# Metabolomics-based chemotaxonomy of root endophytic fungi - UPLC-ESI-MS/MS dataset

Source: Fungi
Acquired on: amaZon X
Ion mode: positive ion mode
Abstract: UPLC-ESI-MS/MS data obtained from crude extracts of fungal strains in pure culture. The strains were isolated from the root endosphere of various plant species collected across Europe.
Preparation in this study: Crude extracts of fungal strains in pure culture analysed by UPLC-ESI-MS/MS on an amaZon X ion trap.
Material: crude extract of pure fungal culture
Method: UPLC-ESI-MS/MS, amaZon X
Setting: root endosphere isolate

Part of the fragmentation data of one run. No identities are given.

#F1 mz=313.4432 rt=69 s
  [197.1299,182]
  [213.0898,151]
  [225.1409,148]
  [227.1549,542]
  [228.1445,309]
  [229.1229,145]
  [253.1121,274]
  [257.1256,234]
  [267.1764,1000]
  [295.1997,554]

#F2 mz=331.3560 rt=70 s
  [225.1300,34]
  [227.1154,123]
  [267.1315,145]
  [268.1815,37]
  [277.2457,27]
  [295.1475,144]
  [296.1443,36]
  [312.1953,32]
  [313.1857,1000]
  [314.1760,251]

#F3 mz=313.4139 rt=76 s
  [197.1245,195]
  [213.1086,179]
  [225.1704,276]
  [227.1727,646]
  [228.1285,352]
  [253.1888,281]
  [257.1487,228]
  [267.1679,1000]
  [295.1830,651]
  [296.1439,222]

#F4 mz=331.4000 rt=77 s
  [225.1396,35]
  [227.1462,124]
  [228.1302,25]
  [267.1763,140]
  [268.1805,31]
  [277.1348,28]
  [295.1526,190]
  [296.1537,39]
  [313.1910,1000]
  [314.1530,200]

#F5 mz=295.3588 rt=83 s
  [211.1496,386]
  [239.2244,287]
  [253.1483,169]
  [263.2120,147]
  [267.1654,1000]
  [268.1642,147]
  [276.1176,153]
  [277.1250,497]
  [278.1686,291]
  [279.1343,169]

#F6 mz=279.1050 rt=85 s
  [149.8390,312]
  [163.0929,421]
  [180.0391,478]
  [207.0444,385]
  [207.9889,315]
  [219.0057,1000]
  [234.0860,329]
  [243.1663,564]
  [259.1674,543]
  [260.0521,437]

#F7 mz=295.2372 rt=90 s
  [189.0971,233]
  [211.0996,172]
  [214.1160,237]
  [224.1479,218]
  [225.1628,262]
  [239.1168,558]
  [253.0954,426]
  [259.2009,157]
  [267.1636,1000]
  [277.2214,571]

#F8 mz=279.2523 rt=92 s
  [149.0317,639]
  [176.7915,567]
  [200.9695,562]
  [218.9941,697]
  [243.2603,544]
  [245.1942,688]
  [248.0497,571]
  [252.2824,520]
  [260.8564,815]
  [261.1542,1000]

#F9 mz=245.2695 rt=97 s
  [107.1261,172]
  [109.1392,146]
  [120.0869,986]
  [175.2093,182]
  [185.0794,160]
  [197.1781,166]
  [199.0482,230]
  [217.0872,1000]
  [218.1049,134]
  [227.1274,418]

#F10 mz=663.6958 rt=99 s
  [335.0385,86]
  [384.0458,75]
  [495.1803,219]
  [551.2252,785]
  [552.2818,299]
  [553.2565,85]
  [607.2981,1000]
  [608.2999,438]
  [617.0219,123]
  [631.0243,118]

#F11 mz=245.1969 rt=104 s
  [120.1242,879]
  [144.0532,243]
  [170.9284,259]
  [186.1465,347]
  [213.0576,215]
  [216.2030,445]
  [217.1002,1000]
  [217.7622,227]
  [226.0186,491]
  [226.9936,215]

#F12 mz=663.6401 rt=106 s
  [334.1071,75]
  [495.2455,145]
  [496.2072,51]
  [551.2917,551]
  [552.2695,308]
  [553.2026,50]
  [607.2623,1000]
  [607.4641,101]
  [608.3043,317]
  [617.8096,64]

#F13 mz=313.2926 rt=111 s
  [213.1116,241]
  [227.1642,554]
  [228.1700,397]
  [229.1475,162]
  [239.0960,172]
  [253.1056,338]
  [257.1115,307]
  [267.1757,1000]
  [277.1584,191]
  [295.1335,709]

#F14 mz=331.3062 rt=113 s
  [211.1272,26]
  [227.1437,107]
  [228.1423,30]
  [267.1785,117]
  [277.1685,26]
  [293.7825,25]
  [295.1872,104]
  [309.7101,25]
  [313.1816,1000]
  [314.1633,199]

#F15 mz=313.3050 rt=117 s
  [213.2058,240]
  [227.1550,594]
  [228.1430,224]
  [243.0733,188]
  [251.1289,186]
  [253.1420,283]
  [257.1479,286]
  [267.1711,1000]
  [268.1946,290]
  [295.1279,662]

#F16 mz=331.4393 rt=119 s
  [211.1316,41]
  [227.1377,149]
  [228.1915,36]
  [267.1266,116]
  [277.1708,32]
  [295.1895,87]
  [312.1106,38]
  [312.7974,32]
  [313.1781,1000]
  [314.2404,204]

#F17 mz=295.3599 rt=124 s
  [211.1624,837]
  [235.1417,473]
  [239.0899,1000]
  [253.2208,636]
  [264.0438,563]
  [267.1596,449]
  [268.1938,713]
  [277.0468,810]
  [278.1010,729]
  [279.2694,312]

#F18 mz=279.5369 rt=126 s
  [149.0036,925]
  [201.0257,708]
  [234.9814,771]
  [240.1796,464]
  [243.1784,922]
  [245.2249,626]
  [247.9789,506]
  [254.7112,523]
  [262.1420,1000]
  [267.8971,452]

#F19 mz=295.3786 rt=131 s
  [109.0862,250]
  [218.0695,282]
  [223.1674,279]
  [239.1963,669]
  [253.1003,294]
  [264.0223,266]
  [267.2496,661]
  [277.1728,1000]
  [278.1097,787]
  [279.1309,367]

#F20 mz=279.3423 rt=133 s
  [163.0471,438]
  [177.1285,384]
  [179.0558,594]
  [187.1427,356]
  [205.1259,361]
  [208.0862,476]
  [218.9769,1000]
  [236.0148,336]
  [261.0889,695]
  [262.0253,428]

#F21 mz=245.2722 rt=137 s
  [120.1247,809]
  [146.9576,198]
  [172.1024,151]
  [186.2335,167]
  [186.8651,159]
  [200.1254,138]
  [212.0532,148]
  [215.0223,139]
  [217.0836,1000]
  [227.2169,489]

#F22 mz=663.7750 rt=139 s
  [310.0085,82]
  [334.1017,81]
  [495.2867,186]
  [551.2135,543]
  [552.2457,135]
  [553.2729,98]
  [607.2935,1000]
  [608.2833,416]
  [609.2128,92]
  [618.0744,104]

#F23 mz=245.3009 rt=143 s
  [120.0990,883]
  [135.1097,138]
  [163.8655,110]
  [186.2093,120]
  [207.8372,97]
  [217.1012,1000]
  [218.1261,222]
  [222.9881,175]
  [226.1297,152]
  [228.1139,105]

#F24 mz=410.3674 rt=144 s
  [162.1165,401]
  [190.0455,916]
  [246.1159,268]
  [283.1390,1000]
  [284.0179,226]
  [288.9532,335]
  [336.1265,395]
  [386.2822,402]
  [387.8482,246]
  [389.6877,258]

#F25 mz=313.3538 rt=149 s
  [213.2004,150]
  [225.0640,128]
  [227.2246,250]
  [228.1793,318]
  [253.2046,335]
  [257.1847,203]
  [267.1664,1000]
  [268.1240,146]
  [277.1255,154]
  [295.1273,428]

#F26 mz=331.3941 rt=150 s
  [225.1198,35]
  [227.1957,104]
  [251.1474,24]
  [267.1690,88]
  [285.9656,33]
  [295.1393,55]
  [296.1719,38]
  [311.9512,37]
  [313.1996,1000]
  [314.1956,193]

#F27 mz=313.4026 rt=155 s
  [159.1394,157]
  [225.1236,167]
  [227.1571,344]
  [228.2406,405]
  [229.1523,144]
  [253.1722,222]
  [257.1371,205]
  [267.1750,1000]
  [268.1827,188]
  [295.1447,759]

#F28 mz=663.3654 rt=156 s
  [334.1333,83]
  [495.1667,141]
  [551.2883,820]
  [552.2590,239]
  [572.7721,67]
  [588.2703,62]
  [607.2786,1000]
  [608.3214,388]
  [615.8087,80]
  [618.0524,188]

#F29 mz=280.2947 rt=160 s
  [161.0614,276]
  [163.0894,190]
  [176.1037,187]
  [177.0110,305]
  [179.0642,234]
  [187.0730,619]
  [202.0744,457]
  [205.0257,605]
  [208.0883,1000]
  [248.0350,300]

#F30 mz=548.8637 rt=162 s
  [437.0435,90]
  [438.0636,439]
  [439.0208,1000]
  [440.0501,216]
  [503.0600,98]
  [519.2031,227]
  [520.0142,109]
  [521.0182,155]
  [530.9681,303]
  [532.0054,221]
